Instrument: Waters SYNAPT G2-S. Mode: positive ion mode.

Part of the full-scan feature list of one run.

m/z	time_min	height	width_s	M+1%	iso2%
604.782	13.24	4.3e2	32	-	-
421.233	13.24	4.2e2	25	-	-
437.875	13.24	4.0e2	25	-	-
221.162	13.24	3.2e2	45	-	-
158.097	13.30	2.0e3	80	-	-
274.874	13.30	1.9e3	15	-	-
708.807	13.30	1.8e3	15	-	-
326.887	13.30	1.6e3	15	-	-
146.981	13.30	1.6e3	152	-	-
640.822	13.30	1.5e3	15	-	-
244.925	13.30	1.4e3	15	-	-
294.939	13.30	1.4e3	15	-	-
692.834	13.30	1.3e3	12	-	-
163.099	13.30	1.3e3	60	-	-
724.782	13.30	1.2e3	20	-	-
447.900	13.30	1.2e3	20	-	-
504.845	13.30	1.2e3	15	-	-
624.845	13.30	1.2e3	12	-	-
488.873	13.30	1.2e3	15	-	-
556.859	13.30	1.1e3	15	-	-
642.820	13.30	8.2e2	15	-	-
134.072	13.30	7.9e2	28	-	-
126.078	13.30	7.1e2	52	-	-
134.097	13.30	6.9e2	12	-	-
290.075	13.30	6.2e2	205	-	-
100.511	13.44	2.0e3	13	-	-
133.064	13.44	1.8e3	20	-	-
110.010	13.44	1.5e3	17	-	-
143.981	13.44	1.4e3	13	-	-
133.976	13.44	1.2e3	13	-	-
101.965	13.44	6.7e2	21	-	-
213.889	13.50	2.0e3	12	-	-
156.891	13.50	2.0e3	12	-	-
197.917	13.50	1.2e3	16	-	-
225.912	13.50	1.1e3	12	-	-
100.933	13.50	6.6e2	36	-	-
121.958	13.58	8.5e2	20	-	-
115.980	13.58	6.7e2	36	-	-
107.961	13.58	6.0e2	16	-	-
151.950	13.58	4.9e2	44	-	-
291.865	13.58	3.4e2	52	-	-
139.964	13.64	5.9e2	31	-	-
123.955	13.64	4.0e2	23	-	-
146.953	13.64	2.9e2	39	-	-
116.975	13.72	6.0e2	64	-	-
202.895	13.72	3.3e2	28	-	-
124.956	13.77	1.5e3	56	-	-
111.969	13.77	1.4e3	44	-	-
258.887	13.77	9.3e2	28	29	-
192.931	13.77	8.1e2	39	-	-
192.922	13.77	7.1e2	20	-	-
246.861	13.77	6.4e2	35	-	-
185.893	13.77	5.6e2	31	-	-
196.411	13.77	5.5e2	23	-	-
165.922	13.77	4.3e2	23	-	-
186.957	13.77	3.1e2	56	-	-
383.211	13.77	2.1e2	28	-	-
411.756	13.83	1.1e3	51	-	-
217.860	13.83	7.4e2	33	-	-
171.421	13.83	5.1e2	20	-	-
127.972	13.83	4.5e2	20	-	-
414.272	13.83	4.1e2	24	-	-
226.394	13.83	3.8e2	36	-	-
242.892	13.83	3.6e2	44	-	-
224.909	13.83	3.6e2	59	-	-
361.819	13.83	2.9e2	64	-	-
369.828	13.83	2.4e2	20	-	-
234.863	13.91	1.3e3	43	-	-
218.868	13.91	8.8e2	56	-	-
234.944	13.91	5.0e2	28	-	-
325.870	13.91	4.0e2	39	-	-
240.393	13.91	3.9e2	23	-	-
211.926	13.91	3.4e2	35	-	-
453.787	13.91	3.4e2	31	-	-
220.927	13.91	3.2e2	41	-	-
207.935	13.91	3.1e2	39	-	-
277.889	13.91	3.0e2	20	-	-
210.409	13.91	3.0e2	31	-	-
408.789	13.91	2.9e2	36	-	-
205.417	13.91	2.4e2	31	-	-
135.993	13.97	1.4e3	56	-	-
303.884	13.97	9.0e2	35	-	-
160.965	13.97	4.7e2	36	-	-
295.839	13.97	4.5e2	39	-	-
179.991	13.97	3.0e2	31	-	-
409.762	13.97	2.7e2	23	-	-
265.865	13.97	1.9e2	28	-	-
301.078	14.05	6.4e2	16	-	-
110.961	14.05	5.0e2	56	-	-
246.863	14.05	4.6e2	28	-	-
124.977	14.05	4.5e2	31	-	-
280.865	14.05	4.2e2	31	-	-
295.836	14.05	3.9e2	39	-	-
115.940	14.05	3.6e2	43	-	-
112.978	14.05	3.5e2	32	-	-
232.868	14.05	3.2e2	36	-	-
156.966	14.05	2.7e2	31	-	-
355.806	14.05	2.7e2	31	-	-
425.783	14.05	2.7e2	51	-	-
187.406	14.05	2.6e2	31	-	-
331.846	14.05	2.5e2	16	-	-
231.961	14.05	2.4e2	39	-	-
309.850	14.05	2.3e2	39	-	-
135.946	14.05	1.9e2	28	-	-
301.886	14.05	1.8e2	28	-	-
275.889	14.10	1.4e3	56	23	-
172.862	14.10	6.5e2	36	-	-
392.814	14.10	6.5e2	39	-	-
217.103	14.10	5.2e2	36	-	-
238.938	14.10	4.5e2	62	-	-
305.865	14.10	4.0e2	28	-	-
412.760	14.10	3.8e2	51	-	-
464.743	14.10	2.8e2	44	-	-
179.938	14.10	2.7e2	36	-	-
131.969	14.10	2.6e2	31	-	-
173.870	14.10	2.3e2	39	-	-
367.829	14.18	8.0e2	43	-	-
348.887	14.18	7.0e2	51	-	-
322.889	14.18	3.5e2	56	-	-
196.887	14.18	3.1e2	52	-	-
489.736	14.18	2.5e2	23	-	-
194.935	14.18	2.4e2	31	-	-
293.147	14.18	1.7e2	28	-	-
191.933	14.24	1.3e3	32	-	-
310.938	14.24	5.1e2	52	-	-
227.938	14.24	4.9e2	28	-	-
289.913	14.24	3.2e2	28	-	-
207.111	14.24	2.8e2	28	-	-
130.978	14.24	2.3e2	36	-	-
334.818	14.24	2.3e2	20	-	-
302.885	14.24	1.7e2	16	-	-
226.966	14.24	1.5e2	28	-	-
445.802	14.29	4.8e2	62	-	-
157.963	14.29	4.3e2	28	-	-
386.833	14.29	2.9e2	23	-	-
130.008	14.29	2.7e2	24	-	-
115.941	14.29	2.5e2	36	-	-
185.884	14.29	1.9e2	23	-	-
241.889	14.29	1.9e2	31	-	-
194.943	14.37	4.1e2	47	-	-
227.941	14.37	2.7e2	32	-	-
131.971	14.37	2.7e2	20	-	-
170.930	14.37	2.6e2	31	-	-
194.948	14.37	2.1e2	20	-	-
387.833	14.37	1.6e2	31	-	-
317.854	14.43	3.0e2	36	-	-
260.862	14.43	2.9e2	49	-	-
253.902	14.43	2.1e2	36	-	-
136.923	14.43	2.0e2	24	-	-
404.777	14.43	1.9e2	24	-	-
207.948	14.51	2.3e2	31	-	-
197.913	14.56	6.8e2	31	-	-
280.098	14.56	3.1e2	28	-	-
194.939	14.64	5.6e2	23	-	-
153.912	14.70	4.6e2	55	-	-
